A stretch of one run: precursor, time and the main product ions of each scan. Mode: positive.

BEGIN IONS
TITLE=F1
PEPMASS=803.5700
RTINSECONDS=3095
755.016 6
706.336 6
705.284 8
526.515 8
510.178 11
371.430 5
221.183 17
220.180 84
219.176 100
176.170 6
END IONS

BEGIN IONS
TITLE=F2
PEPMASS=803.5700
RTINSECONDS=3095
786.502 54
785.640 16
730.487 14
562.185 4
561.319 4
221.097 20
220.122 81
219.123 100
204.069 7
203.092 4
END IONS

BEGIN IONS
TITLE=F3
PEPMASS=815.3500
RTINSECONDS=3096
798.515 12
797.697 4
780.564 57
770.575 10
724.515 5
552.266 5
233.109 25
219.761 4
219.123 54
194.977 100
END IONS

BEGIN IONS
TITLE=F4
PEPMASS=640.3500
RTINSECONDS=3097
624.248 3
623.421 100
622.591 14
585.257 2
584.294 35
583.317 12
434.130 11
433.142 10
388.237 3
387.294 3
END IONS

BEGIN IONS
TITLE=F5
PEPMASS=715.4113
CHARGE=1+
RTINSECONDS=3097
715.412 100
659.349 26
603.286 60
547.223 11
END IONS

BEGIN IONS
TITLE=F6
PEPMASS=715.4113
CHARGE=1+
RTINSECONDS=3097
660.171 4
659.382 100
603.374 13
END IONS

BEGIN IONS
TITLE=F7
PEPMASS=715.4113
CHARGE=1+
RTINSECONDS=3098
660.173 4
659.372 100
603.342 13
END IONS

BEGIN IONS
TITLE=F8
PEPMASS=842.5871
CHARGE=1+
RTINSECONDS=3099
825.699 42
824.778 100
823.795 45
786.882 78
582.800 43
466.294 42
365.833 67
339.320 45
233.137 71
184.154 44
END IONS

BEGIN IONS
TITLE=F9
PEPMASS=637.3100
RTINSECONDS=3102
637.312 38
581.249 100
525.185 18
393.090 6
END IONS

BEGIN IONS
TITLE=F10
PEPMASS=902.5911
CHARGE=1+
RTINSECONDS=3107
885.807 10
884.813 13
846.561 9
844.632 5
816.524 7
684.357 7
680.360 5
621.385 18
603.598 100
241.300 5
END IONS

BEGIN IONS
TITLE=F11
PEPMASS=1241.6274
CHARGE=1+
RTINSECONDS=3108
1213.900 9
1142.135 7
1140.937 5
1051.460 10
986.526 5
982.634 5
881.635 7
621.474 100
620.795 11
484.917 5
END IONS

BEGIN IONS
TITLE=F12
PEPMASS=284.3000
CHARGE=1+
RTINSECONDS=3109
267.261 100
266.271 57
249.278 54
229.031 10
225.234 4
214.252 7
164.120 6
158.178 8
144.086 5
102.136 4
END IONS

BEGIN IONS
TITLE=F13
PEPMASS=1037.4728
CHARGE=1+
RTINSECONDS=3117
1020.905 73
1005.353 57
878.630 100
803.087 78
714.789 54
705.691 64
675.411 56
531.979 71
417.324 59
410.472 59
END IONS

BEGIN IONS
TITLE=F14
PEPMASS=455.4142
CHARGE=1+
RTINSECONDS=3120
399.070 68
398.068 19
281.123 8
243.070 25
242.069 26
241.065 23
225.060 75
224.057 85
223.054 100
160.085 8
END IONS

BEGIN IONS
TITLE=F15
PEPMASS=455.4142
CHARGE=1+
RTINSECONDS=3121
438.471 3
437.436 100
400.162 6
399.095 46
398.092 14
383.386 3
281.190 3
225.079 7
224.069 5
223.031 7
END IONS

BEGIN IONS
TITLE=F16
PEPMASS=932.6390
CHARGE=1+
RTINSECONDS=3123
932.645 53
915.677 35
914.786 23
890.105 22
872.708 19
829.535 18
738.339 31
689.865 15
661.659 22
621.357 100
END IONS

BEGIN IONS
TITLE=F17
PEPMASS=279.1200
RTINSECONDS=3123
262.135 5
261.151 12
225.061 4
223.018 100
221.089 5
215.097 52
205.095 13
193.067 8
187.075 14
159.008 5
END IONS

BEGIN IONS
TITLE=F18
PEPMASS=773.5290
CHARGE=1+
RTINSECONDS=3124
773.529 27
678.689 2
544.319 3
325.324 19
266.113 2
238.004 2
219.176 7
185.079 9
184.075 100
125.001 3
END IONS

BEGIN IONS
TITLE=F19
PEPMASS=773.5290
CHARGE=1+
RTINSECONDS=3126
756.531 44
755.736 19
700.347 16
632.720 4
588.124 3
554.413 5
532.107 4
219.144 100
203.075 5
191.089 13
END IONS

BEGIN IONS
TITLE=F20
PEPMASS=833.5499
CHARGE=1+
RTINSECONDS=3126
770.518 12
552.349 9
334.180 12
219.176 100
205.161 10
203.145 3
185.079 2
184.075 29
163.113 17
107.050 8
END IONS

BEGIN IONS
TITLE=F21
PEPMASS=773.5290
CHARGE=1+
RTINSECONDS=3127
756.473 51
755.809 14
754.909 5
700.482 15
554.437 4
325.396 5
219.120 100
203.094 4
191.107 16
184.062 4
END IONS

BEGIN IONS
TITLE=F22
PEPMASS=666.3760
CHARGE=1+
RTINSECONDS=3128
621.317 100
565.254 15
509.191 39
453.128 6
433.159 5
335.181 11
279.117 9
271.209 8
223.055 3
215.145 3
END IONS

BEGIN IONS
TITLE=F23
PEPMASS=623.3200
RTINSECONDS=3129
567.331 73
566.362 38
511.256 31
510.277 28
454.163 9
435.196 26
434.210 100
433.206 61
417.201 25
378.156 9
END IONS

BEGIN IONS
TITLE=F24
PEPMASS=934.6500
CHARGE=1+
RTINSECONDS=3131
917.572 75
916.703 37
899.604 19
878.530 23
874.661 20
691.994 27
663.641 100
661.777 26
655.447 55
622.326 63
END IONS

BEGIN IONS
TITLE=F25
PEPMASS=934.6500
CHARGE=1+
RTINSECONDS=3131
917.559 100
916.661 74
898.661 34
663.843 56
661.799 53
655.422 44
635.645 27
623.476 53
622.347 67
621.444 29
END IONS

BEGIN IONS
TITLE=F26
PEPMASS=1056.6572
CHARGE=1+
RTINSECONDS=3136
1038.766 43
998.744 26
983.119 42
806.554 39
745.648 35
744.529 29
709.353 27
689.562 25
643.518 30
621.415 100
END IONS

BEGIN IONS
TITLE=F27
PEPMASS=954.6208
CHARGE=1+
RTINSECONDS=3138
954.635 46
937.746 100
899.670 42
898.501 51
881.591 36
848.474 15
842.517 19
708.545 16
649.458 18
644.625 16
END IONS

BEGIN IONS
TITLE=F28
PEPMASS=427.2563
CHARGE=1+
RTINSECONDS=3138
427.256 80
297.068 23
281.072 47
265.077 58
229.004 100
214.988 43
213.009 43
210.993 37
198.993 25
197.014 42
END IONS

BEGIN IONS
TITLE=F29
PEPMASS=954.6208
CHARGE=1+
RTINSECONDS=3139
938.260 42
937.508 100
936.401 75
930.873 32
928.718 36
898.363 48
866.703 38
839.757 33
668.002 64
454.389 34
END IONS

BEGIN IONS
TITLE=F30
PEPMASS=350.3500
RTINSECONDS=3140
333.327 100
332.309 20
315.350 26
305.324 8
294.276 8
265.326 8
254.310 4
247.273 14
210.154 5
86.081 72
END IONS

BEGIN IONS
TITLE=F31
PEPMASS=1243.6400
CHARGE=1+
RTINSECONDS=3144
1125.811 18
952.579 27
889.729 19
856.855 17
650.460 26
624.337 16
623.409 66
622.398 29
621.509 100
510.276 16
END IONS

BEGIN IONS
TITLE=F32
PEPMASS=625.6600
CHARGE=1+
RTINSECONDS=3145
513.205 59
512.199 34
456.135 35
437.169 65
436.167 100
435.164 61
313.334 50
312.329 29
273.214 33
117.011 64
END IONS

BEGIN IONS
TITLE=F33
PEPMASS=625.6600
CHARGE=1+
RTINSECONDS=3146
608.592 4
569.256 21
568.342 7
513.282 6
512.190 6
419.144 6
418.169 6
314.299 61
313.310 100
312.323 55
END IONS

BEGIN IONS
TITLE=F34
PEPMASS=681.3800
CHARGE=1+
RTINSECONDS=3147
664.588 5
663.663 8
637.670 3
628.462 3
625.413 9
622.427 100
621.381 20
475.285 4
464.920 3
370.286 3
END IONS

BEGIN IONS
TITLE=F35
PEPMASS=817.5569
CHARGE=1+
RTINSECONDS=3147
235.172 100
219.176 75
217.161 63
195.038 2
184.075 5
163.113 16
161.098 8
END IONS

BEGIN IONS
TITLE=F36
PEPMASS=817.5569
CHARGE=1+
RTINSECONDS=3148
782.643 11
726.402 9
688.379 13
670.365 57
669.263 8
614.262 100
558.168 8
235.144 13
219.148 49
217.132 65
END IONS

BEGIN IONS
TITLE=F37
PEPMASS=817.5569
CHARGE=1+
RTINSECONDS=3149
782.538 12
726.290 9
688.319 13
670.332 69
632.304 8
614.262 100
576.181 8
235.113 14
219.117 53
217.110 71
END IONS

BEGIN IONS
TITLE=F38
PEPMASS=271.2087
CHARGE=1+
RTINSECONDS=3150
253.268 15
215.124 100
213.182 5
201.227 5
199.147 14
187.194 9
173.184 4
159.068 53
158.133 11
103.123 6
END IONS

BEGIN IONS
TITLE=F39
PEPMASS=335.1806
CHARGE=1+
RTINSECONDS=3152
335.176 11
317.314 17
281.140 7
279.110 100
277.115 12
271.155 44
243.177 39
223.013 26
215.158 7
213.086 7
END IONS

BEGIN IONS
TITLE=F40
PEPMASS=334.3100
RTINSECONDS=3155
317.285 11
316.365 20
283.244 12
279.121 100
277.201 26
271.221 5
261.211 8
243.138 16
223.098 30
166.202 5
END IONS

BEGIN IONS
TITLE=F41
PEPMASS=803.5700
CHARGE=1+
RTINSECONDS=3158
703.394 6
601.377 6
570.378 6
565.241 5
509.172 9
290.953 5
221.183 13
220.180 81
219.177 100
171.048 5
END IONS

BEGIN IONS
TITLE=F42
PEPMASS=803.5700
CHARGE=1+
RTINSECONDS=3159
786.596 56
785.618 15
730.475 14
729.661 4
562.315 5
221.114 24
220.113 89
219.133 100
204.189 5
203.158 8
END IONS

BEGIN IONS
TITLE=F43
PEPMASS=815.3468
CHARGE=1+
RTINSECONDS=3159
219.176 2
195.038 100
185.079 2
184.075 27
116.969 30
END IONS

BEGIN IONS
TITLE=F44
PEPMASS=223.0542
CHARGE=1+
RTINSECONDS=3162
207.058 4
205.057 100
195.077 2
187.154 2
183.075 8
179.041 4
177.146 3
159.040 39
143.024 18
141.084 17
END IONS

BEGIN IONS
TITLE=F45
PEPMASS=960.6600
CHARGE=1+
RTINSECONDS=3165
944.027 15
942.571 16
886.204 6
724.231 7
623.491 60
622.500 66
621.404 97
573.431 7
341.110 7
340.396 100
END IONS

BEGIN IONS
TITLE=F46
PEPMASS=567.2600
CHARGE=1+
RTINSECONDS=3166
567.261 100
511.196 22
510.191 4
455.136 6
379.101 11
378.098 11
377.098 4
280.120 3
279.117 3
223.056 3
END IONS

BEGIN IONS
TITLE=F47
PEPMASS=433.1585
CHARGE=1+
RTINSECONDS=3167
377.116 100
321.028 25
279.103 21
245.002 12
223.046 8
215.113 8
END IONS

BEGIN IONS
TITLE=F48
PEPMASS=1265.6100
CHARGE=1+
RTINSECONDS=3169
645.351 60
644.352 100
643.353 65
END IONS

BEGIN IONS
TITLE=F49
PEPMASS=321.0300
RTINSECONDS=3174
303.280 100
241.103 9
223.053 55
163.095 6
149.171 5
147.050 12
125.150 5
123.113 5
111.113 5
109.073 5
END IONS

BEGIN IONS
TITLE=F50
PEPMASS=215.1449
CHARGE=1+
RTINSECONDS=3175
197.169 19
187.159 10
173.118 10
159.092 100
157.143 6
145.053 3
121.102 2
END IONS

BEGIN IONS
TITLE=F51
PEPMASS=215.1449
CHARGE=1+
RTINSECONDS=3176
197.164 10
187.150 11
173.221 7
159.099 100
157.050 5
145.154 4
131.027 2
END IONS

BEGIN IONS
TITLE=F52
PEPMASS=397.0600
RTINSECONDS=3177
397.065 100
303.022 2
241.065 39
239.050 4
223.055 74
205.044 3
175.018 6
159.082 8
143.087 3
141.072 2
END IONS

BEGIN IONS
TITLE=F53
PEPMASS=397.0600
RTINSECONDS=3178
397.055 15
325.265 2
241.019 13
239.044 4
223.032 100
205.043 3
159.047 4
END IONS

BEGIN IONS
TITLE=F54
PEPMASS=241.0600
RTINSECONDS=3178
223.055 55
213.070 44
211.054 6
171.094 24
165.033 4
161.098 31
159.082 17
147.022 83
143.087 100
128.064 19
END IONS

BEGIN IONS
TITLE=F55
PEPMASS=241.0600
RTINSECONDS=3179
223.108 100
213.138 7
211.117 4
175.030 8
159.107 6
147.042 12
143.142 17
END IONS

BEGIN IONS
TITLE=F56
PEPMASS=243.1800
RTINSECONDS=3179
243.178 21
228.275 23
226.255 9
225.121 36
213.155 7
195.135 8
187.208 100
173.169 27
171.087 8
115.148 9
END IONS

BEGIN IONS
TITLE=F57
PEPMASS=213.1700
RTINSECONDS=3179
213.166 100
198.142 1
198.106 1
171.118 1
157.103 3
END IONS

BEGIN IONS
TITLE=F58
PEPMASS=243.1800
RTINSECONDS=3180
228.180 68
225.142 87
216.033 22
201.134 66
197.254 18
187.862 23
187.096 100
185.921 14
175.109 43
171.182 25
END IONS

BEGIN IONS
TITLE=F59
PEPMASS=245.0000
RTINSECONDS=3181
227.138 15
226.200 14
213.180 11
177.167 13
163.087 100
161.167 17
150.991 29
147.037 39
135.104 16
133.120 28
END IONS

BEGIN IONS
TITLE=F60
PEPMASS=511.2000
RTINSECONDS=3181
511.197 100
455.134 27
454.131 18
453.127 3
281.123 5
280.121 7
279.117 5
225.060 7
224.057 15
223.054 18
END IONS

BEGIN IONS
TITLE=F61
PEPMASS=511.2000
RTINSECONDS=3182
511.197 4
455.086 27
454.152 100
453.220 20
398.089 5
397.068 2
280.108 7
279.097 5
224.041 8
223.020 9
END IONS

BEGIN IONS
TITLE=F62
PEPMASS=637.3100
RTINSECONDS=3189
637.312 39
581.249 100
525.185 18
393.091 5
END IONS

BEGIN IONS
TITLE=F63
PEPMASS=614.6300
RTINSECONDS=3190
614.622 89
597.531 100
596.546 56
558.321 57
557.273 33
556.097 19
456.116 21
359.048 21
357.091 25
328.393 23
END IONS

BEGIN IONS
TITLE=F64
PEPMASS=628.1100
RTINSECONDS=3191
438.169 23
341.309 65
283.267 100
147.090 19
133.103 22
126.933 20
123.119 22
119.086 41
109.101 25
95.086 23
END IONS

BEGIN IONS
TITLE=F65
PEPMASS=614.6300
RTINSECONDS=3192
597.489 43
596.761 48
558.423 100
557.357 20
500.654 11
426.470 13
359.062 27
358.139 29
357.115 26
339.246 13
END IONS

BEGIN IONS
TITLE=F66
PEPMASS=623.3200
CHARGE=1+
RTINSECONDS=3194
623.324 100
435.164 10
434.162 19
433.158 11
378.099 2
377.096 2
296.116 1
245.000 3
148.122 2
147.118 3
END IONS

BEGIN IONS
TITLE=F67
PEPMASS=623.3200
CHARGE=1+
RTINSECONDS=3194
567.301 43
566.345 32
511.292 18
510.222 22
435.171 24
434.170 100
433.193 63
378.194 11
377.153 11
352.178 9
END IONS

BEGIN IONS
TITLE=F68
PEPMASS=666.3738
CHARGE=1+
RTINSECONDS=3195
621.317 100
565.254 14
509.190 45
453.127 10
433.159 8
335.180 10
279.117 11
271.209 8
223.054 5
215.145 4
END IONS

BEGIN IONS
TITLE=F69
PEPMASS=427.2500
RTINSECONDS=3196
427.256 100
297.068 10
295.088 7
281.072 18
279.093 13
265.077 22
229.004 25
213.009 11
210.993 10
197.014 11
END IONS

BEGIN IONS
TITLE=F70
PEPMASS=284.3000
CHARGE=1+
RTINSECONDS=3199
268.073 4
267.264 100
266.330 27
249.255 44
248.313 12
228.099 12
227.218 5
171.114 4
116.143 4
102.130 4
END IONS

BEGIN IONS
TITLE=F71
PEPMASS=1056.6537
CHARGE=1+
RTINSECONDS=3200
1038.678 17
1028.804 25
888.678 16
769.554 19
746.190 22
726.479 17
622.546 18
621.315 100
594.022 29
418.953 21
END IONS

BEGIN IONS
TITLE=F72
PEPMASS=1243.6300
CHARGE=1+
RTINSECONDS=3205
1018.873 5
891.572 3
624.513 6
623.414 100
622.424 78
621.526 77
566.443 7
433.197 9
279.088 5
END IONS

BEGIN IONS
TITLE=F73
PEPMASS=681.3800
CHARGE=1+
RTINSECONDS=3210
664.561 10
663.305 19
652.499 3
646.267 9
628.436 6
625.485 13
623.453 6
622.314 100
621.346 16
443.414 4
END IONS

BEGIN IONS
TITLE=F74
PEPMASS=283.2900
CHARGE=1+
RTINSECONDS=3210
266.861 4
266.215 100
265.246 16
248.219 59
247.255 8
227.132 6
213.198 3
199.247 3
152.172 2
150.121 2
END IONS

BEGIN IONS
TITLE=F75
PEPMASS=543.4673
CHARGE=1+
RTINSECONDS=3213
526.470 40
525.575 100
524.900 5
508.415 39
496.396 15
487.368 11
471.442 12
461.166 3
313.292 4
END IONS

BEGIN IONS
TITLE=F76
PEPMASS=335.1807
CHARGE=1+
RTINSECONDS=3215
317.298 28
281.079 6
279.053 100
277.076 7
271.180 43
243.144 47
222.996 23
215.080 9
213.080 6
205.045 5
END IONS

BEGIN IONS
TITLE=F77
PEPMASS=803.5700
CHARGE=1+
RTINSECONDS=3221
747.389 8
611.211 6
445.258 6
442.055 6
394.112 7
348.290 6
221.182 16
220.180 88
219.177 100
184.075 15
END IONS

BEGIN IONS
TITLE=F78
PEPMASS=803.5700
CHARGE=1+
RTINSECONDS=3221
786.508 53
785.638 17
747.481 6
730.388 15
729.345 7
221.114 21
220.109 85
219.113 100
204.141 6
203.126 6
END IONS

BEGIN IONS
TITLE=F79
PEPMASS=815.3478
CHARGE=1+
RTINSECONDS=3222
219.176 5
195.038 100
185.080 4
184.075 45
116.969 32
END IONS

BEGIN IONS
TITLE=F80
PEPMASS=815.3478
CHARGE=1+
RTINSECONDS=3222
797.837 5
796.708 4
759.510 3
686.294 25
658.507 11
630.514 8
629.735 6
219.194 3
194.995 100
184.032 9
END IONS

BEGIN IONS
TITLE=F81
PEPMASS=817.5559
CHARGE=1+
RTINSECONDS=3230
800.588 2
744.607 3
688.395 24
687.279 4
633.112 3
632.288 100
576.247 87
219.118 10
END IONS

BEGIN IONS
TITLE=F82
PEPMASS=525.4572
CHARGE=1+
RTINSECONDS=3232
507.494 42
469.151 4
454.124 4
453.424 100
435.440 11
381.324 10
END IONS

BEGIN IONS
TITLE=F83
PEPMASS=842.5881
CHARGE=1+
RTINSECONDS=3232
625.376 5
624.370 53
406.201 24
260.176 39
259.172 74
220.180 14
219.177 47
217.160 6
184.075 100
163.113 7
END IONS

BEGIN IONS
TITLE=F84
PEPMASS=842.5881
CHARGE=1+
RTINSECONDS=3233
842.580 92
825.663 21
824.711 62
807.753 17
787.363 19
655.383 27
625.432 16
624.417 100
599.419 11
406.217 12
END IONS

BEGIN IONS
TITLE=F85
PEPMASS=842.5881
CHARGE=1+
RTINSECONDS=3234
825.448 18
824.681 56
807.817 17
787.493 28
655.404 37
654.462 18
625.503 33
624.427 100
406.302 20
219.246 19
END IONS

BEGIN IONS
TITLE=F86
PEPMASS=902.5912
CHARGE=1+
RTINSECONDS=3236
885.720 62
866.813 34
857.574 92
788.809 19
704.427 22
642.445 12
621.431 70
603.611 100
486.318 11
470.169 11
END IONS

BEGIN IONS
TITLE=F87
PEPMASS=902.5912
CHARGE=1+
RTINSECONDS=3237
885.732 27
884.623 17
858.349 19
857.553 52
846.591 14
629.510 15
621.342 57
603.601 100
550.303 14
438.864 15
END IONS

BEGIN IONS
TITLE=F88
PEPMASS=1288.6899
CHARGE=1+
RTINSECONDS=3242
1253.870 8
1169.799 12
1032.744 7
940.701 7
936.655 16
685.584 8
684.344 100
683.400 81
668.344 37
667.187 21
END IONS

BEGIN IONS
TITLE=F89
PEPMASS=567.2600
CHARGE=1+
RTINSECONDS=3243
567.260 100
511.192 37
379.100 43
378.098 49
311.316 89
310.313 52
283.285 72
282.282 60
223.054 32
159.082 36
END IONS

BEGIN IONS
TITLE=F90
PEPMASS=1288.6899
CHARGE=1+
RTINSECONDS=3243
1270.196 10
1243.633 11
1115.779 12
950.874 11
909.825 13
685.119 36
684.337 65
683.474 100
668.322 14
667.272 22
END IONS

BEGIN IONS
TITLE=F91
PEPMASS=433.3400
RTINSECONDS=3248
415.365 6
377.098 100
320.997 20
293.224 5
279.087 16
275.124 4
245.004 9
223.020 6
215.114 4
127.162 4
END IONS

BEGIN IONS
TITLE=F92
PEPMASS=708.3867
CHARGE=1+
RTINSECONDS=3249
621.315 28
607.399 6
551.333 17
509.192 13
495.271 25
433.156 7
227.202 8
186.080 13
185.079 23
184.075 100
END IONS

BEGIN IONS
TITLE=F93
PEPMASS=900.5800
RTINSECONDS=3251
883.679 100
882.604 30
865.855 34
844.521 44
769.794 28
623.448 24
622.460 42
621.288 51
603.623 29
601.611 51
END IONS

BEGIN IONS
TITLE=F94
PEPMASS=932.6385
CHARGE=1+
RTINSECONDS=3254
915.495 72
876.565 67
874.517 55
687.937 35
682.549 30
661.691 80
633.734 61
621.279 100
603.656 47
431.282 29
END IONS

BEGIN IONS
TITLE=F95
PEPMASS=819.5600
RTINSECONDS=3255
802.685 45
801.701 28
746.487 60
690.437 100
689.517 42
634.426 34
633.283 21
602.262 38
578.328 31
522.234 57
END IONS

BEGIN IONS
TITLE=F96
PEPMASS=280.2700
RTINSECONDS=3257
280.266 89
263.239 30
245.229 30
228.088 10
224.058 100
223.054 35
221.229 10
198.138 11
109.102 13
95.087 15
END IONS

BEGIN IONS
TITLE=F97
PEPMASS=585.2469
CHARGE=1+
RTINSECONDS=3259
568.179 100
566.807 6
340.014 18
211.165 23
END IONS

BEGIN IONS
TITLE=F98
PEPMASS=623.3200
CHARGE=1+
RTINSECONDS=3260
623.324 100
435.164 9
434.162 21
433.158 12
378.099 3
377.096 3
245.000 2
189.166 1
148.122 2
147.118 3
END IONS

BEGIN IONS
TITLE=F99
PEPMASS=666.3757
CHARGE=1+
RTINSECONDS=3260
621.317 100
565.255 16
509.191 40
453.128 6
433.159 5
335.181 12
279.118 9
271.209 6
223.054 3
215.145 3
END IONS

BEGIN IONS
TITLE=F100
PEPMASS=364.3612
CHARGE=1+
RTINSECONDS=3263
347.320 14
346.188 10
329.328 5
280.249 2
266.261 3
265.208 4
247.191 3
100.094 100
END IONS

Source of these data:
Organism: Mus musculus
Instrument: LTQ Orbitrap Velos
Preparation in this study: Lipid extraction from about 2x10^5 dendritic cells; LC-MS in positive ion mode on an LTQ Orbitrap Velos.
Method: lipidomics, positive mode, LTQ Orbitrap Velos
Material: dendritic cells
Treatment: West Nile virus wild type (WNV-NY)
Time: 4 h
Project: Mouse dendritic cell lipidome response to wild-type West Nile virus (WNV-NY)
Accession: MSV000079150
